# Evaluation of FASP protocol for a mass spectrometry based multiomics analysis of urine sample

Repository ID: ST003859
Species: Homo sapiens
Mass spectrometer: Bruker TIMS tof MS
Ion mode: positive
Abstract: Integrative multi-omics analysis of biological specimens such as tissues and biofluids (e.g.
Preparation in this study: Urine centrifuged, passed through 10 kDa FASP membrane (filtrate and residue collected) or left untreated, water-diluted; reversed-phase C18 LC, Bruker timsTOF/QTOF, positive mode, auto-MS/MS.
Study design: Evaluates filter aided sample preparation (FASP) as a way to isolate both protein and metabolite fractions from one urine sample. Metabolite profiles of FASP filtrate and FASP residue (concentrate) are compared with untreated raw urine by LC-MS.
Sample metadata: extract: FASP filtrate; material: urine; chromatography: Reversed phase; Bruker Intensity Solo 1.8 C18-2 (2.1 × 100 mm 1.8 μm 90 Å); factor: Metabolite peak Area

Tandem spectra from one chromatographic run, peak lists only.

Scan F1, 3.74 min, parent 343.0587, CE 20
peaks <- data.frame(productMz = c(148.0376, 120.0406, 180.1125, 167.0549, 226.1294, 61.0382, 166.0484, 170.0392, 168.0314, 168.1005, 141.0167, 146.9707, 150.0971, 150.0878),
  abundance = c(1.000, 0.837, 0.700, 0.688, 0.650, 0.638, 0.638, 0.625, 0.612, 0.612, 0.600, 0.538, 0.525, 0.513))

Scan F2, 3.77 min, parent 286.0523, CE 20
peaks <- data.frame(productMz = c(55.0526, 47.0691, 70.0624, 228.9698, 153.0652, 198.9785, 181.0678, 81.0409, 160.9066, 108.2120, 155.8480, 41.0742, 45.8459, 49.1503),
  abundance = c(1.000, 0.895, 0.807, 0.790, 0.702, 0.579, 0.491, 0.456, 0.438, 0.351, 0.246, 0.158, 0.158, 0.158))

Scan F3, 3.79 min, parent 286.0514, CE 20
peaks <- data.frame(productMz = c(58.0717, 142.0606, 270.1750, 67.0539, 58.0644, 127.0366, 207.9388, 41.0391, 57.0686, 176.0311, 194.0395, 126.0904, 125.0900, 142.8352),
  abundance = c(1.000, 0.784, 0.729, 0.648, 0.622, 0.527, 0.514, 0.487, 0.473, 0.419, 0.230, 0.162, 0.122, 0.122))

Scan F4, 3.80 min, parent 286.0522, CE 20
peaks <- data.frame(productMz = c(43.0537, 100.0197, 57.0711, 177.1615, 186.8898, 43.0176, 160.9884, 142.0455, 85.0508, 167.0568, 208.9979, 241.0162, 173.0947, 107.0553),
  abundance = c(1.000, 1.000, 0.892, 0.846, 0.846, 0.815, 0.677, 0.662, 0.646, 0.600, 0.584, 0.569, 0.400, 0.277))

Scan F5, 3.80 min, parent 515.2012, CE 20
peaks <- data.frame(productMz = c(112.0492, 235.0335, 258.1017, 119.0472, 271.0825, 140.0684, 148.0481, 259.1145, 437.1501, 324.0706, 303.0633),
  abundance = c(1.000, 0.184, 0.144, 0.126, 0.109, 0.106, 0.103, 0.092, 0.078, 0.072, 0.049))

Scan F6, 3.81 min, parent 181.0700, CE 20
peaks <- data.frame(productMz = c(161.0262, 43.0289, 124.0480, 85.9796, 94.0568),
  abundance = c(1.000, 0.873, 0.714, 0.143, 0.143))

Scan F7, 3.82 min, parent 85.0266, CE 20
peaks <- data.frame(productMz = c(57.0346, 44.9965, 41.0380, 58.8866, 60.3526),
  abundance = c(1.000, 0.833, 0.621, 0.136, 0.136))

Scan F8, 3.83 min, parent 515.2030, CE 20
peaks <- data.frame(productMz = c(112.0485, 258.1052, 148.0375, 508.7525, 377.8742, 327.1214, 185.1512, 113.0486, 291.2287, 282.0415, 360.9845, 366.0096, 222.9671, 416.9725),
  abundance = c(1.000, 0.313, 0.091, 0.085, 0.084, 0.076, 0.073, 0.069, 0.067, 0.066, 0.060, 0.055, 0.054, 0.054))

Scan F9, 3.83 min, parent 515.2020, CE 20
peaks <- data.frame(productMz = c(112.0487, 258.1052, 259.1063, 339.0309, 242.1105, 270.1073, 290.9987, 71.0843, 260.1070, 360.2003, 149.0414, 122.0657, 165.0925, 353.0388),
  abundance = c(1.000, 0.182, 0.074, 0.073, 0.069, 0.065, 0.062, 0.060, 0.060, 0.060, 0.053, 0.051, 0.047, 0.044))

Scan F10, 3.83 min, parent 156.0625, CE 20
peaks <- data.frame(productMz = c(43.0279, 56.0344, 45.0450, 58.0512, 74.0650, 88.0231, 98.0166, 138.1500, 149.0053),
  abundance = c(1.000, 0.990, 0.906, 0.562, 0.094, 0.094, 0.094, 0.094, 0.094))

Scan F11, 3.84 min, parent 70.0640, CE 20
peaks <- data.frame(productMz = c(41.0386, 53.9954, 70.0616, 43.0536, 45.5526, 48.6721, 48.7884, 55.3893, 58.9264, 59.2949, 67.8803),
  abundance = c(1.000, 0.828, 0.766, 0.562, 0.141, 0.141, 0.141, 0.141, 0.141, 0.141, 0.141))

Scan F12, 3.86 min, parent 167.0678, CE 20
peaks <- data.frame(productMz = c(65.0399, 137.1046, 43.0290, 66.0299, 129.1015),
  abundance = c(1.000, 0.800, 0.671, 0.428, 0.129))

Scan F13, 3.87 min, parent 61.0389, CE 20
peaks <- data.frame(productMz = c(45.6046, 57.3077),
  abundance = c(1.000, 1.000))

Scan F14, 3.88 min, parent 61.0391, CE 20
peaks <- data.frame(productMz = c(43.8254, 48.6458),
  abundance = c(1.000, 1.000))

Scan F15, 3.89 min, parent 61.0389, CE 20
peaks <- data.frame(productMz = c(44.5274, 47.4128, 51.9198, 53.3933),
  abundance = c(1.000, 1.000, 1.000, 1.000))

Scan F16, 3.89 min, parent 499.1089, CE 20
peaks <- data.frame(productMz = c(154.0469, 136.0375, 142.0281, 131.9909, 298.0465, 269.1572, 253.0778, 172.9977, 98.9821, 172.0254, 188.0346, 424.0819, 184.0619, 410.0677),
  abundance = c(1.000, 0.964, 0.836, 0.818, 0.800, 0.764, 0.746, 0.727, 0.709, 0.709, 0.691, 0.673, 0.655, 0.563))

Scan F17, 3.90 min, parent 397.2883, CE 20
peaks <- data.frame(productMz = c(43.0534, 171.0850, 57.0726, 172.0874, 129.1015, 133.0856, 235.0165, 261.9841, 177.1071, 222.0731, 196.0740, 298.0474, 197.0911, 203.0834),
  abundance = c(1.000, 0.937, 0.857, 0.762, 0.746, 0.698, 0.651, 0.635, 0.603, 0.556, 0.508, 0.508, 0.492, 0.381))

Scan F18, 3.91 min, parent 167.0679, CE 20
peaks <- data.frame(productMz = c(43.0277, 56.0484, 110.0837, 67.0409, 52.0204, 44.0485, 149.0686, 110.0579, 110.0304, 40.7194, 42.8734, 44.5169, 52.3158, 56.4778),
  abundance = c(1.000, 0.898, 0.848, 0.712, 0.610, 0.593, 0.576, 0.407, 0.305, 0.153, 0.153, 0.153, 0.153, 0.153))

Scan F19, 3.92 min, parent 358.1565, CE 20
peaks <- data.frame(productMz = c(182.1267, 148.0371, 124.0434, 141.0171, 181.9786, 183.0504, 115.0529, 184.0326, 186.0242, 296.1182, 95.0593, 164.0536, 164.1066, 225.0508),
  abundance = c(1.000, 0.718, 0.282, 0.282, 0.273, 0.236, 0.213, 0.204, 0.194, 0.185, 0.181, 0.167, 0.167, 0.167))

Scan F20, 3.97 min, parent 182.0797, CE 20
peaks <- data.frame(productMz = c(67.0296, 151.1175, 55.0282, 69.0145, 119.0457, 43.0270, 56.0497, 51.3123, 53.7085, 85.6156, 101.8042, 112.0069, 118.6395, 123.1289),
  abundance = c(1.000, 0.981, 0.924, 0.849, 0.773, 0.717, 0.698, 0.170, 0.170, 0.170, 0.170, 0.170, 0.170, 0.170))

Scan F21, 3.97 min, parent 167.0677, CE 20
peaks <- data.frame(productMz = c(46.9873, 56.0484, 54.0348, 55.0528, 43.9503, 47.3501, 76.9935, 88.4069, 99.2952, 118.5403, 121.8903, 123.9622, 154.2304),
  abundance = c(1.000, 1.000, 0.982, 0.836, 0.164, 0.164, 0.164, 0.164, 0.164, 0.164, 0.164, 0.164, 0.164))

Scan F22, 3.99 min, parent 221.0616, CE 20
peaks <- data.frame(productMz = c(61.0385, 158.0564, 132.0757, 84.0433, 120.0081, 129.0568, 79.0555, 130.0481, 43.0184, 44.9804, 53.0379, 44.2802, 45.3958, 76.6436),
  abundance = c(1.000, 0.815, 0.796, 0.778, 0.778, 0.704, 0.667, 0.648, 0.629, 0.519, 0.204, 0.167, 0.167, 0.167))

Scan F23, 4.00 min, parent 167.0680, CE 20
peaks <- data.frame(productMz = c(139.0617, 66.0337, 45.0512, 101.8550, 122.9476, 123.0731),
  abundance = c(1.000, 0.893, 0.161, 0.161, 0.161, 0.161))

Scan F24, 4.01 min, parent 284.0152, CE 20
peaks <- data.frame(productMz = c(45.0333, 152.0554, 44.0488, 46.0358, 156.0755, 216.0301, 89.0580, 56.9633, 59.0482, 43.0174, 70.0269, 141.0638, 236.0878, 180.9685),
  abundance = c(1.000, 0.707, 0.633, 0.624, 0.569, 0.550, 0.495, 0.486, 0.486, 0.477, 0.468, 0.459, 0.459, 0.321))

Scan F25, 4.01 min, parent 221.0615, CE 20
peaks <- data.frame(productMz = c(53.0375, 55.0542, 56.9641, 45.0347, 158.0564, 77.0488, 157.0722, 123.1023, 148.0572, 44.0513, 107.0829, 173.0826, 44.0838, 48.2280),
  abundance = c(1.000, 0.654, 0.617, 0.505, 0.477, 0.448, 0.336, 0.290, 0.290, 0.262, 0.243, 0.215, 0.084, 0.084))

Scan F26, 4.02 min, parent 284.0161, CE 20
peaks <- data.frame(productMz = c(57.0695, 110.0696, 122.0720, 72.0808, 46.0651, 56.0486, 55.0530, 152.0537, 45.0324, 106.9403, 44.0483, 70.0650, 43.0608, 41.0370),
  abundance = c(1.000, 0.540, 0.297, 0.287, 0.267, 0.252, 0.233, 0.228, 0.203, 0.198, 0.193, 0.193, 0.183, 0.178))

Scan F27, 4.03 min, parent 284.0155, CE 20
peaks <- data.frame(productMz = c(45.0336, 110.0697, 152.0550, 192.0995, 41.0378, 89.0598, 46.0643, 118.9923, 55.0530, 156.0764, 210.4528, 187.0354, 239.1387, 203.0500),
  abundance = c(1.000, 0.568, 0.404, 0.312, 0.295, 0.295, 0.279, 0.273, 0.257, 0.246, 0.246, 0.219, 0.208, 0.197))

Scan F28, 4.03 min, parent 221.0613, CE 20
peaks <- data.frame(productMz = c(130.0627, 55.0163, 119.0271, 45.0320, 53.0391, 119.0161, 84.0436, 132.0446, 205.0504, 61.0373, 205.0696, 162.0504, 56.9647, 103.0511),
  abundance = c(1.000, 0.645, 0.378, 0.363, 0.348, 0.341, 0.333, 0.326, 0.311, 0.296, 0.289, 0.267, 0.252, 0.252))

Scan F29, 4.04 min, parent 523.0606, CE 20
peaks <- data.frame(productMz = c(182.0787, 262.0348, 216.0300, 119.0476, 183.0809, 136.0729, 137.0785, 375.0249, 262.0570, 105.0525, 237.9782, 165.0519, 147.0438, 221.0604),
  abundance = c(1.000, 0.401, 0.382, 0.328, 0.325, 0.259, 0.126, 0.119, 0.107, 0.104, 0.102, 0.093, 0.090, 0.050))

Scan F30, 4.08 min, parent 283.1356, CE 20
peaks <- data.frame(productMz = c(55.0540, 152.0532, 45.0326, 57.0691, 110.0708, 205.0508, 113.0708, 53.0359, 158.0797, 204.0584, 238.0071, 61.0404, 139.1137, 46.0377),
  abundance = c(1.000, 0.829, 0.810, 0.791, 0.781, 0.781, 0.705, 0.676, 0.647, 0.533, 0.486, 0.467, 0.448, 0.438))

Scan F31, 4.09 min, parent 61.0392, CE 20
peaks <- data.frame(productMz = c(61.0385, 44.0254, 46.6089, 47.3825),
  abundance = c(1.000, 0.094, 0.094, 0.094))

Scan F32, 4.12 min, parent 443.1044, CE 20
peaks <- data.frame(productMz = c(45.0337, 110.0707, 136.0737, 285.0659, 46.0678, 248.2105, 308.0130, 327.0732, 443.1026, 203.0769, 199.0784, 224.0995, 315.9584, 293.2395),
  abundance = c(1.000, 0.600, 0.568, 0.568, 0.537, 0.463, 0.463, 0.431, 0.410, 0.400, 0.316, 0.231, 0.200, 0.189))

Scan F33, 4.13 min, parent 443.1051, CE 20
peaks <- data.frame(productMz = c(285.0664, 57.0677, 45.0259, 45.9494, 180.0333, 363.9713, 216.0320, 119.0591, 136.0744, 362.0160, 315.1797, 198.0326, 128.9855, 222.0894),
  abundance = c(1.000, 0.696, 0.674, 0.543, 0.543, 0.522, 0.500, 0.478, 0.478, 0.478, 0.467, 0.446, 0.435, 0.435))

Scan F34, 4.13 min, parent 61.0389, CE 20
peaks <- data.frame(productMz = c(43.9835, 49.4914, 53.6267),
  abundance = c(1.000, 0.290, 0.290))

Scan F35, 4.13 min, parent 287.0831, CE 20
peaks <- data.frame(productMz = c(88.1083, 54.0417, 142.0600, 218.0512, 54.0324, 122.0677, 45.0313, 241.0063, 148.9438, 201.1216, 269.1264, 88.0910, 254.2518),
  abundance = c(1.000, 0.930, 0.912, 0.807, 0.790, 0.772, 0.754, 0.614, 0.562, 0.491, 0.438, 0.158, 0.158))

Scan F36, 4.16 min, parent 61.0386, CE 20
peaks <- data.frame(productMz = c(44.0505, 43.3274, 43.4009, 44.3932, 49.1999, 54.5759, 56.7001),
  abundance = c(1.000, 0.155, 0.155, 0.155, 0.155, 0.155, 0.155))

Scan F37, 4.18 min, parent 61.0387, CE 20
peaks <- data.frame(productMz = c(42.0325, 44.0129, 43.1950, 43.4516, 44.0995),
  abundance = c(1.000, 0.846, 0.115, 0.115, 0.115))

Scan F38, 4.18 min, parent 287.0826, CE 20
peaks <- data.frame(productMz = c(102.0519, 149.0703, 124.0480, 81.0323, 120.0663, 156.9735, 229.0633, 152.9044, 121.0625, 225.1188, 241.0503, 59.9357, 116.0110, 145.9286),
  abundance = c(1.000, 0.980, 0.941, 0.921, 0.843, 0.784, 0.784, 0.686, 0.588, 0.569, 0.490, 0.177, 0.177, 0.177))

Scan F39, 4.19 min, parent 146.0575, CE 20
peaks <- data.frame(productMz = c(44.8973, 53.6072, 59.5566, 61.4885, 69.9680, 95.5089),
  abundance = c(1.000, 1.000, 1.000, 1.000, 1.000, 1.000))

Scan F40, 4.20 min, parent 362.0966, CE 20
peaks <- data.frame(productMz = c(61.0405, 140.9333, 136.0775, 180.0305, 168.0556, 254.1141, 287.0820, 326.0998, 117.9879, 317.1300, 205.9919, 235.1313, 244.0018, 73.9352),
  abundance = c(1.000, 0.964, 0.909, 0.764, 0.691, 0.691, 0.636, 0.600, 0.455, 0.382, 0.255, 0.182, 0.182, 0.164))

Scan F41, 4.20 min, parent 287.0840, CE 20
peaks <- data.frame(productMz = c(55.0405, 67.0528, 70.0627, 125.0737, 75.0244, 123.8938, 154.0143, 252.0490, 133.0733, 135.0585, 147.0642, 122.0689, 44.9776, 226.0233),
  abundance = c(1.000, 0.681, 0.670, 0.604, 0.561, 0.549, 0.549, 0.461, 0.406, 0.406, 0.406, 0.374, 0.352, 0.352))

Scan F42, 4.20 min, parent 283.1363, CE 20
peaks <- data.frame(productMz = c(45.0327, 127.0860, 152.0524, 204.0607, 156.0746, 57.0719, 67.0538, 41.0461, 221.1371, 83.0594, 71.0857, 135.0287, 158.0561, 47.0693),
  abundance = c(1.000, 0.555, 0.500, 0.421, 0.391, 0.371, 0.322, 0.317, 0.312, 0.302, 0.292, 0.262, 0.262, 0.248))

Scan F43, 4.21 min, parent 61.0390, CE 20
peaks <- data.frame(productMz = c(50.9459, 58.0333),
  abundance = c(1.000, 1.000))

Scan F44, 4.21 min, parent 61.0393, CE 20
peaks <- data.frame(productMz = c(42.5560, 48.8455),
  abundance = c(1.000, 1.000))

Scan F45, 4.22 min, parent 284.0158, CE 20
peaks <- data.frame(productMz = c(152.0552, 45.0327, 41.0379, 110.0683, 189.0275, 140.9738, 82.0526, 89.0598, 75.0083, 156.0745, 46.0272, 187.0333, 42.0334, 156.0530),
  abundance = c(1.000, 0.880, 0.640, 0.383, 0.360, 0.349, 0.337, 0.309, 0.303, 0.274, 0.251, 0.229, 0.223, 0.223))

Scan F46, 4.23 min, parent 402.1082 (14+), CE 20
peaks <- data.frame(productMz = c(148.0371, 72.9342, 229.1505, 383.1380, 182.0422, 61.0516, 55.9337, 216.0548, 178.9761, 164.0319, 284.0169, 145.0467, 270.1048, 154.0110),
  abundance = c(1.000, 0.721, 0.721, 0.676, 0.647, 0.632, 0.618, 0.559, 0.544, 0.515, 0.485, 0.456, 0.397, 0.382))

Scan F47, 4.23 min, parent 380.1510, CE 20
peaks <- data.frame(productMz = c(165.0533, 156.0618, 171.0835, 182.0766, 167.0265, 136.0729, 113.0320, 205.9868, 130.0620, 199.0793, 158.0562, 216.0689, 236.0012, 205.0945),
  abundance = c(1.000, 0.916, 0.824, 0.634, 0.580, 0.565, 0.504, 0.458, 0.397, 0.397, 0.389, 0.321, 0.282, 0.275))

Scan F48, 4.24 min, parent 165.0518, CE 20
peaks <- data.frame(productMz = c(91.0570, 95.0474, 147.0907, 53.0376, 50.8092, 71.1191, 80.6210, 83.2357, 132.0902, 139.1734, 156.5187, 160.8028),
  abundance = c(1.000, 0.775, 0.735, 0.592, 0.184, 0.184, 0.184, 0.184, 0.184, 0.184, 0.184, 0.184))

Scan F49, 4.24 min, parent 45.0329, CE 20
peaks <- data.frame(productMz = c(44.4268),
  abundance = c(1.000))

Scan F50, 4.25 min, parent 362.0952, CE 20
peaks <- data.frame(productMz = c(114.0640, 134.0243, 40.9605, 277.0662, 309.1451, 170.9927, 316.1327, 156.0606, 191.0788, 210.9137, 208.9464, 210.0600, 66.0386, 71.9273),
  abundance = c(1.000, 0.943, 0.679, 0.679, 0.679, 0.585, 0.566, 0.509, 0.472, 0.472, 0.396, 0.321, 0.170, 0.170))

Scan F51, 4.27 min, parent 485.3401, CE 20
peaks <- data.frame(productMz = c(200.1060, 147.0410, 154.9963, 133.0835, 315.1793, 485.3464, 262.0313, 121.0642, 288.0804, 165.0362, 359.2019, 392.0268, 175.0876, 105.1295),
  abundance = c(1.000, 0.812, 0.800, 0.750, 0.663, 0.663, 0.513, 0.475, 0.462, 0.400, 0.400, 0.400, 0.387, 0.125))

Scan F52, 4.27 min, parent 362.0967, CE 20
peaks <- data.frame(productMz = c(139.1051, 136.0720, 134.0291, 281.1413, 185.0592, 180.0726, 44.0126, 230.9578, 213.0560, 220.9409, 44.0483, 200.9363, 208.0972, 228.8415),
  abundance = c(1.000, 0.983, 0.917, 0.917, 0.800, 0.767, 0.683, 0.617, 0.583, 0.500, 0.233, 0.150, 0.150, 0.150))

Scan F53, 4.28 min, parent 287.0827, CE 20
peaks <- data.frame(productMz = c(57.0329, 67.0543, 185.0056, 120.0678, 158.9739, 191.1415, 224.1372, 82.0330, 69.0670, 214.0662, 226.7871, 237.2679, 241.0011, 268.9695),
  abundance = c(1.000, 0.875, 0.750, 0.732, 0.679, 0.625, 0.500, 0.464, 0.232, 0.161, 0.161, 0.161, 0.161, 0.161))

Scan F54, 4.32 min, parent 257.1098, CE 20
peaks <- data.frame(productMz = c(53.0378, 45.0337, 257.1069, 146.0265, 100.0718, 41.0377, 213.0675, 240.0821, 152.0676, 84.0793, 84.0430),
  abundance = c(1.000, 0.345, 0.328, 0.310, 0.250, 0.211, 0.198, 0.181, 0.155, 0.142, 0.138))

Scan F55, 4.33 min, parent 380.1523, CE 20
peaks <- data.frame(productMz = c(165.0509, 159.9028, 132.0437, 148.0472, 182.0780, 221.0862, 61.0393, 60.0806, 183.0820, 171.0833, 221.0585, 123.0421, 156.0625, 174.0917),
  abundance = c(1.000, 0.446, 0.436, 0.436, 0.418, 0.400, 0.354, 0.345, 0.336, 0.318, 0.318, 0.309, 0.300, 0.300))

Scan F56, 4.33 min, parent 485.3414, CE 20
peaks <- data.frame(productMz = c(188.1032, 121.0618, 262.0322, 46.0635, 157.0773, 253.9734, 394.0182, 145.0467, 72.0886, 132.0435, 271.1565, 282.9745, 156.0803, 335.2493),
  abundance = c(1.000, 0.982, 0.965, 0.912, 0.842, 0.772, 0.754, 0.649, 0.631, 0.631, 0.631, 0.509, 0.368, 0.368))

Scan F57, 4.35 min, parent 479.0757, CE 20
peaks <- data.frame(productMz = c(182.0779, 121.0620, 158.0554, 126.0517, 104.0479, 300.1104, 200.1466, 237.9976, 112.0487, 165.0537, 175.0658, 218.0634, 161.0959, 221.0905),
  abundance = c(1.000, 0.937, 0.388, 0.369, 0.363, 0.280, 0.255, 0.248, 0.242, 0.236, 0.229, 0.229, 0.217, 0.217))

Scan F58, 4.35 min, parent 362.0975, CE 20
peaks <- data.frame(productMz = c(134.0240, 141.0451, 286.1400, 60.0428, 225.0625, 101.0144, 144.9812, 333.0870, 213.0444, 297.7885, 202.0610, 232.0619, 262.0426, 315.0710),
  abundance = c(1.000, 0.714, 0.659, 0.648, 0.561, 0.527, 0.483, 0.450, 0.417, 0.417, 0.406, 0.396, 0.396, 0.396))

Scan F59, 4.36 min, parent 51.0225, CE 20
peaks <- data.frame(productMz = c(40.7133),
  abundance = c(1.000))

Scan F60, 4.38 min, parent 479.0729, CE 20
peaks <- data.frame(productMz = c(218.0439, 201.0202, 182.0797, 221.0919, 127.0349, 62.0603, 218.9573, 139.0917, 137.0804, 165.0495, 258.0027, 121.0585, 183.0861, 283.0934),
  abundance = c(1.000, 0.890, 0.817, 0.805, 0.671, 0.646, 0.622, 0.561, 0.524, 0.488, 0.488, 0.476, 0.476, 0.439))
